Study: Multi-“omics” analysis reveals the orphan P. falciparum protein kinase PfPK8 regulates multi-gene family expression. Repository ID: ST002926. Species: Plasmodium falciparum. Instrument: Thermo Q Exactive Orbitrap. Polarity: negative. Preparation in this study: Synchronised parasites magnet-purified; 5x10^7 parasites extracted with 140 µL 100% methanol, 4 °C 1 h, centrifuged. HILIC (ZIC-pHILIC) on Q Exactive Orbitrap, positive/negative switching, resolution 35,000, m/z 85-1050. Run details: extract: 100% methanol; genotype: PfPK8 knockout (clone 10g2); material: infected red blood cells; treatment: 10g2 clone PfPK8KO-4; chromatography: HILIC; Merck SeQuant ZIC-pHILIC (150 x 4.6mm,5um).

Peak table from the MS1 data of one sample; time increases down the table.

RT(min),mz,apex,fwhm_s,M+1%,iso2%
20.07,372.222,4.9e4,226,-,-
20.08,188.939,8.0e4,239,-,-
20.10,112.977,1.5e5,7,-,-
20.10,90.971,1.2e5,55,-,-
20.12,281.108,1.9e5,38,-,-
20.12,263.097,1.3e5,33,14,-
20.20,473.312,5.2e4,151,-,-
20.22,241.156,1.3e5,223,-,-
20.24,112.994,1.5e5,7,-,-
20.24,112.975,8.3e4,8,-,-
20.24,112.979,7.7e4,7,-,-
20.24,184.968,7.6e4,264,-,-
20.25,122.968,1.1e5,281,-,-
20.27,89.024,1.4e5,28,-,-
20.29,112.997,8.5e4,4,-,-
20.30,112.977,1.4e5,4,-,-
20.32,204.913,7.8e4,237,-,-
20.41,98.967,6.3e4,10,-,-
20.42,112.998,5.3e4,8,-,-
20.42,699.477,4.9e4,77,-,-
20.49,112.993,1.3e5,12,-,-
20.52,140.978,7.1e4,261,-,-
20.59,98.967,5.9e4,6,-,-
20.59,112.999,5.3e4,9,-,-
20.63,112.977,1.4e5,7,-,-
20.68,112.994,1.7e5,23,-,-
20.68,196.976,7.8e4,13,-,-
20.69,112.996,7.5e4,17,-,-
20.76,152.927,7.1e4,297,-,-
20.89,112.976,1.3e5,27,-,-
20.94,89.024,1.6e5,34,-,-
20.95,98.967,5.4e4,27,-,-
21.06,112.999,5.3e4,6,-,-
21.07,112.977,1.5e5,26,-,-
21.13,405.126,9.0e4,29,15,-
21.13,112.979,7.8e4,16,-,-
21.13,417.235,5.7e4,13,19,-
21.15,239.102,8.7e4,34,12,-
21.15,98.967,6.8e4,6,-,-
21.16,427.107,6.1e4,31,-,-
21.16,112.995,5.7e4,7,-,-
21.27,238.891,2.7e5,12,-,-
21.27,201.136,9.7e4,14,-,-
21.30,98.967,5.7e4,12,-,-
21.30,260.872,5.0e4,12,-,-
21.40,112.977,1.1e5,10,-,-
21.40,98.967,5.4e4,4,-,-
21.44,112.979,1.1e5,7,-,-
21.46,128.072,8.3e4,13,-,-
21.46,187.145,7.4e4,13,11,-
21.49,249.146,2.2e5,12,14,-
21.49,98.967,5.4e4,29,-,-
21.65,136.949,9.7e4,287,-,-
21.68,112.994,1.5e5,17,-,-
21.75,112.977,1.3e5,5,-,-
21.80,90.971,1.8e5,115,-,-
21.82,176.942,7.4e4,171,-,-
21.84,180.958,7.9e4,130,-,-
21.89,112.997,5.2e4,10,-,-
21.93,112.974,6.9e4,6,-,-
21.96,205.051,4.6e4,10,-,-
22.01,112.978,1.1e5,20,-,-
22.03,131.083,1.7e5,15,-,-
22.03,189.073,1.1e5,13,-,-
22.05,96.960,3.2e5,20,-,-
22.07,98.967,5.2e4,12,-,-
22.12,89.024,1.9e5,79,-,-
22.14,111.020,3.2e5,23,-,-
22.14,112.994,1.7e5,18,-,-
22.14,112.999,4.6e4,13,-,-
22.21,140.966,1.5e5,196,-,-
22.21,222.915,6.8e4,157,-,-
22.21,98.967,5.3e4,8,-,-
22.24,132.984,5.7e4,87,-,-
22.26,112.977,1.6e5,19,-,-
22.28,90.971,1.7e5,15,-,-
22.28,156.944,1.5e5,160,-,-
22.28,98.967,5.8e4,17,-,-
22.28,192.919,5.1e4,168,-,-
22.42,148.962,6.9e4,84,-,-
22.44,112.979,1.1e5,17,-,-
22.44,158.976,4.9e4,101,9,-
22.46,112.993,1.4e5,18,-,-
22.48,91.022,6.5e4,296,-,-
22.48,112.972,4.7e4,23,-,-
22.51,112.995,1.3e5,8,-,-
22.58,285.037,6.0e4,23,-,-
22.60,193.072,5.2e4,495,-,-
22.62,111.020,3.1e5,44,-,-
22.62,741.499,5.7e4,20,27,-
22.64,713.474,1.0e5,18,-,-
22.64,98.967,5.5e4,7,-,-
22.64,488.309,5.3e4,22,-,-
22.64,387.152,5.2e4,15,-,-
22.65,203.089,3.2e5,23,17,-
22.65,257.151,1.3e5,21,-,-
22.65,265.046,9.0e4,21,-,-
22.65,433.141,5.6e4,15,-,-
22.65,427.126,5.2e4,13,-,-
22.65,145.108,4.7e4,5,-,-
22.67,185.091,3.5e5,16,-,-
22.67,353.178,6.2e4,11,-,-
22.69,514.326,3.2e5,24,23,-
22.69,740.497,1.8e5,19,-,-
22.69,369.251,6.2e4,22,-,-
22.69,245.055,5.6e4,15,-,-
22.69,329.160,5.3e4,8,-,-
22.69,181.060,4.7e4,15,-,-
22.70,331.184,3.2e5,14,28,17
22.70,265.057,2.6e5,17,8,-
22.70,313.186,2.5e5,13,14,-
22.70,164.035,1.8e5,49,-,-
22.70,229.081,1.7e5,16,7,4
22.70,112.993,1.4e5,26,-,-
22.70,347.161,1.2e5,13,21,-
22.70,371.177,1.1e5,14,29,15
22.70,112.979,1.0e5,4,-,-
22.70,370.235,9.6e4,20,-,-
22.70,386.238,9.2e4,24,-,-
22.70,411.147,9.0e4,15,29,-
22.70,459.278,7.7e4,10,34,21
22.70,327.177,7.1e4,13,-,-
22.70,205.086,5.8e4,21,-,-
22.70,413.133,5.6e4,16,12,-
22.70,515.248,5.1e4,11,27,-
22.70,269.073,5.0e4,16,-,-
22.70,251.063,4.8e4,18,-,-
22.72,181.072,2.4e5,29,-,-
22.72,89.024,2.1e5,37,-,-
22.72,219.066,2.1e5,20,-,-
22.74,98.967,5.9e4,16,-,-
22.77,112.977,1.5e5,19,-,-
22.79,243.082,9.2e4,23,-,-
22.90,112.975,1.0e5,15,-,-
22.95,98.967,5.2e4,21,-,-
23.03,112.994,1.6e5,15,-,-
23.03,112.979,1.3e5,17,3,-
23.05,96.960,2.6e5,28,-,-
23.05,156.944,1.3e5,47,-,-
23.05,204.913,4.9e4,42,-,-
23.06,96.969,4.5e5,7,-,-
23.06,140.966,1.3e5,47,-,-
23.06,176.942,6.7e4,39,-,-
23.06,222.915,6.1e4,40,-,-
23.06,136.940,5.9e4,43,-,-
23.06,152.927,5.5e4,42,-,-
23.08,89.024,2.0e5,35,-,-
23.08,148.962,6.0e4,45,18,-
23.10,136.949,8.5e4,42,-,-
23.11,158.944,4.8e4,41,-,-
23.15,96.969,4.5e5,7,-,-
23.15,90.971,1.6e5,15,-,-
23.15,180.958,6.3e4,42,-,-
23.23,112.994,1.6e5,12,-,-
23.30,98.967,5.0e4,9,-,-
23.35,90.971,1.5e5,7,-,-
23.44,96.970,4.1e5,15,-,-
23.46,112.996,9.7e4,12,-,-
23.48,112.977,1.5e5,17,-,-
23.48,98.967,5.2e4,6,-,-
23.55,112.993,1.7e5,18,-,-
23.64,271.083,1.3e5,23,-,-
23.64,641.281,4.9e4,14,36,-
23.65,89.024,2.5e5,12,6,40
23.65,445.191,1.0e5,17,-,-
23.65,385.166,9.1e4,17,16,-
23.65,293.065,7.8e4,26,-,-
23.65,370.201,4.8e4,16,-,-
23.67,96.969,4.0e5,31,-,-
23.67,521.328,2.6e5,13,23,3
23.67,543.305,1.0e5,14,27,16
23.67,695.439,8.0e4,10,28,-
23.69,213.085,2.6e5,23,-,-
23.69,178.060,8.2e4,26,-,-
23.69,251.094,6.1e4,22,-,-
23.69,565.287,5.6e4,15,37,-
23.69,407.144,5.4e4,18,13,-
23.69,157.087,4.7e4,500,-,-
23.71,369.200,3.9e5,16,-,-
23.71,156.078,7.7e4,18,-,-
23.71,619.302,7.6e4,14,30,-
23.71,98.967,5.9e4,23,-,-
23.72,237.124,6.3e4,167,-,-
23.72,391.180,5.3e4,20,-,-
23.74,112.994,1.7e5,12,-,-
23.74,467.168,5.0e4,20,-,-
23.76,229.062,1.8e5,24,8,-
23.76,174.101,9.6e4,19,-,-
23.76,173.084,6.1e4,21,-,-
23.77,96.960,2.3e5,54,-,-
23.77,253.077,1.0e5,28,20,-
23.77,211.060,9.1e4,25,-,-
23.77,257.087,7.1e4,23,-,-
23.77,293.050,5.4e4,28,-,-
23.77,295.032,5.0e4,32,-,-
23.79,90.971,1.3e5,10,-,-
23.81,235.079,9.0e4,31,-,-
23.83,103.015,7.3e4,614,-,-
23.88,112.977,1.6e5,13,-,-
23.93,112.979,1.1e5,27,-,-
23.99,90.971,1.5e5,16,-,-
24.00,112.994,1.6e5,5,-,-
24.13,112.994,1.5e5,15,-,-
24.22,90.971,1.4e5,8,-,-
24.26,112.979,1.1e5,9,-,-
24.30,98.967,4.9e4,8,-,-
24.31,112.977,1.6e5,15,-,-
24.37,112.994,1.6e5,11,-,-
24.42,176.942,5.8e4,85,13,15
24.44,112.975,1.1e5,6,-,-
24.46,112.992,1.0e5,37,-,-
24.46,112.973,5.0e4,16,-,-
24.54,98.967,4.9e4,13,-,-
24.56,96.970,3.2e5,35,-,-
24.56,96.960,1.8e5,79,-,-
24.56,90.971,1.7e5,12,-,-
24.57,112.977,1.6e5,10,-,-
24.57,140.966,1.2e5,128,-,-
24.57,94.993,1.1e5,83,-,-
24.57,112.996,9.8e4,8,-,-
24.57,120.972,5.5e4,136,-,-
24.65,112.979,1.2e5,15,-,-
24.67,89.024,2.1e5,11,-,-
24.76,112.975,9.0e4,13,-,-
24.78,89.024,2.2e5,11,-,-
24.78,98.967,4.9e4,15,-,-
24.89,148.962,6.4e4,118,-,-
24.89,132.984,4.8e4,114,-,-
24.91,112.996,1.1e5,10,-,-
24.99,89.024,1.8e5,7,-,-
25.01,90.971,1.6e5,7,-,-
25.01,98.967,4.7e4,22,-,-
25.03,112.977,1.7e5,5,-,-
25.08,112.994,1.5e5,24,-,-
25.08,112.979,1.3e5,10,-,-
25.16,96.970,2.8e5,53,-,-
25.21,112.977,1.6e5,10,-,-
25.29,112.994,1.6e5,24,-,-
25.29,94.993,1.0e5,46,-,-
25.38,88.040,4.7e4,70,-,-
25.40,89.024,2.0e5,13,-,-
25.40,112.977,1.7e5,8,-,-
25.40,90.971,1.6e5,26,-,-
25.40,112.992,1.2e5,8,-,-
25.40,112.997,8.6e4,19,-,-
25.48,89.024,2.0e5,16,-,-
25.53,112.977,1.8e5,10,-,-
25.69,112.993,1.5e5,8,-,-
25.80,156.944,1.5e5,124,-,-
25.80,112.993,1.5e5,12,-,-
25.82,180.958,1.5e5,14,11,12
25.82,222.915,1.2e5,20,-,-
25.82,204.913,5.7e4,25,-,-
25.82,158.934,5.0e4,18,-,-
25.84,246.930,1.3e5,12,14,18
25.84,328.879,7.3e4,10,-,-
25.84,262.907,6.0e4,13,-,-
25.86,112.996,1.3e5,4,-,-
25.86,394.850,6.5e4,8,-,-
25.86,112.972,6.4e4,4,-,-
25.88,292.910,4.8e4,10,-,-
25.88,239.930,4.6e4,9,-,-
25.88,500.815,4.6e4,8,-,-
25.89,336.887,1.2e5,7,22,-
25.89,344.877,7.1e4,8,-,-
25.89,311.892,6.9e4,8,-,-
25.89,417.856,6.9e4,7,-,-
25.89,436.837,5.6e4,8,-,-
25.89,283.906,5.5e4,7,-,-
25.89,352.895,5.4e4,9,-,-
25.91,303.903,1.1e5,8,25,-
25.91,250.921,1.0e5,9,20,-
25.91,397.859,9.4e4,7,-,-
25.91,356.885,8.8e4,9,20,-
25.91,291.895,8.6e4,8,-,-
25.91,364.873,8.2e4,7,-,-
25.91,409.867,7.7e4,8,29,-
25.91,442.852,7.1e4,7,-,-
25.91,98.967,7.0e4,46,-,-
25.91,450.842,5.9e4,11,-,-
25.91,462.847,5.8e4,7,-,-
25.91,515.830,5.0e4,7,-,-
25.93,112.996,1.1e5,9,-,-
25.98,112.977,1.7e5,11,-,-
26.00,895.367,5.9e4,4,-,-
26.02,648.118,8.6e4,7,-,-
26.02,878.209,7.8e4,6,-,-
26.02,886.724,7.7e4,5,-,-
26.02,792.243,7.0e4,4,69,-
26.02,966.013,6.2e4,6,-,-
26.02,780.757,4.9e4,8,-,-
26.03,112.994,2.1e5,6,-,-
26.03,1001.333,8.8e4,3,-,-
26.03,772.246,8.2e4,10,-,-
26.05,100.992,4.6e5,16,-,-
26.05,100.975,1.7e5,10,-,-
26.05,112.979,1.3e5,42,-,-
26.05,101.024,1.0e5,241,-,-
26.05,944.020,9.1e4,8,-,-
26.05,112.975,9.1e4,7,-,-
26.05,683.773,5.0e4,7,-,-
26.07,633.797,5.2e4,6,-,-
26.10,838.056,2.2e5,15,-,-
26.12,184.986,1.3e5,11,-,-
26.12,180.926,5.8e4,6,-,-
26.12,142.983,4.8e4,7,-,-
26.13,188.962,3.9e5,10,-,-
26.15,250.921,9.2e4,11,-,-
26.16,431.868,4.3e5,13,-,-
26.16,100.978,4.0e5,7,-,-
26.16,580.314,2.7e5,6,-,-
26.16,548.826,2.4e5,17,-,-
26.16,873.379,2.0e5,21,-,-
26.16,367.907,1.1e5,5,-,-
26.18,970.685,4.7e5,14,-,-
26.18,250.940,4.3e5,16,-,-
26.20,400.812,3.9e5,8,-,-
26.20,102.990,3.8e5,18,-,-
26.20,294.868,3.1e5,8,-,-
26.20,334.853,3.1e5,8,-,-
26.20,674.796,3.1e5,6,-,-
26.20,633.296,2.7e5,13,-,-
26.20,895.366,2.3e5,10,-,-
26.20,886.723,2.2e5,13,-,-
26.20,163.964,1.7e5,18,-,-
26.20,145.984,1.4e5,18,-,-
26.20,898.209,1.3e5,10,-,-
26.20,454.351,1.1e5,12,-,-
26.20,184.950,1.1e5,8,-,-
26.21,101.989,4.7e5,21,-,-
26.21,228.950,4.4e5,6,-,-
26.21,813.736,3.6e5,7,-,-
26.21,91.638,3.5e5,10,-,-
26.21,732.092,3.4e5,12,-,-
26.21,754.083,3.0e5,17,-,-
26.21,485.854,2.4e5,11,-,-
26.21,833.743,2.1e5,9,-,-
26.21,314.918,1.7e5,17,-,-
26.21,683.772,8.7e4,5,-,-
26.23,683.440,4.8e5,15,-,-
26.23,468.855,3.8e5,11,-,-
26.23,686.280,3.6e5,11,-,-
26.23,792.245,3.4e5,6,-,-
26.23,719.263,3.3e5,8,93,-
26.23,780.757,2.6e5,13,-,-
26.23,860.046,2.3e5,21,-,-
26.23,269.928,1.1e5,17,-,-
26.23,136.983,8.7e4,20,-,-
26.24,1098.653,4.2e5,13,-,-
26.24,621.815,3.8e5,10,-,-
26.24,950.689,3.7e5,6,-,-
26.24,789.403,3.5e5,5,-,-
26.24,315.401,2.9e5,5,-,-
26.24,162.974,2.9e5,11,-,-
26.24,144.988,2.3e5,19,-,-
26.24,772.245,2.0e5,12,-,-
26.26,652.789,4.6e5,11,-,-
26.26,111.020,4.3e5,319,-,-
26.26,613.298,4.2e5,9,-,-
26.26,707.769,4.1e5,8,-,-
26.26,767.415,3.7e5,7,-,-
26.26,568.832,3.5e5,18,-,-
26.26,760.753,3.4e5,7,-,-
26.26,168.962,3.2e5,9,-,-
26.26,749.761,3.2e5,12,-,-
26.26,966.010,2.2e5,14,-,-
26.26,335.398,1.4e5,11,-,-
26.26,180.926,1.2e5,9,-,-
26.26,100.218,9.7e4,14,-,-
26.28,296.906,4.6e5,18,-,-
26.28,313.918,3.8e5,14,-,-
26.28,128.981,3.6e5,18,-,-
26.28,152.978,3.5e5,12,-,-
26.28,124.972,3.5e5,15,-,-
26.28,643.797,3.2e5,6,-,-
26.28,739.261,3.1e5,7,78,-
26.28,666.280,2.7e5,18,89,-
26.28,124.983,2.7e5,11,-,-
26.28,164.964,2.6e5,5,-,-
26.28,202.953,2.6e5,16,-,-
26.28,866.717,2.6e5,11,-,-
26.28,115.001,2.2e5,11,-,-
26.28,103.413,1.7e5,9,-,-
26.28,1116.640,1.3e5,8,-,-
26.28,972.681,1.1e5,12,-,-
26.28,241.921,9.4e4,9,-,-
26.29,122.980,3.5e5,10,-,-
26.29,100.995,3.1e5,12,-,-
26.29,144.962,2.8e5,9,-,-
26.29,864.724,2.6e5,13,-,-
26.29,663.807,2.5e5,11,-,-
26.29,855.725,2.2e5,12,-,-
26.29,112.977,1.9e5,10,-,-
26.31,228.902,3.8e5,11,-,-
26.31,166.942,2.5e5,19,-,-
26.31,146.980,2.0e5,15,-,-
26.31,141.982,1.9e5,10,-,-
26.31,780.761,1.8e5,8,-,-
26.31,258.942,1.8e5,9,-,-
26.33,294.916,4.5e5,11,-,-
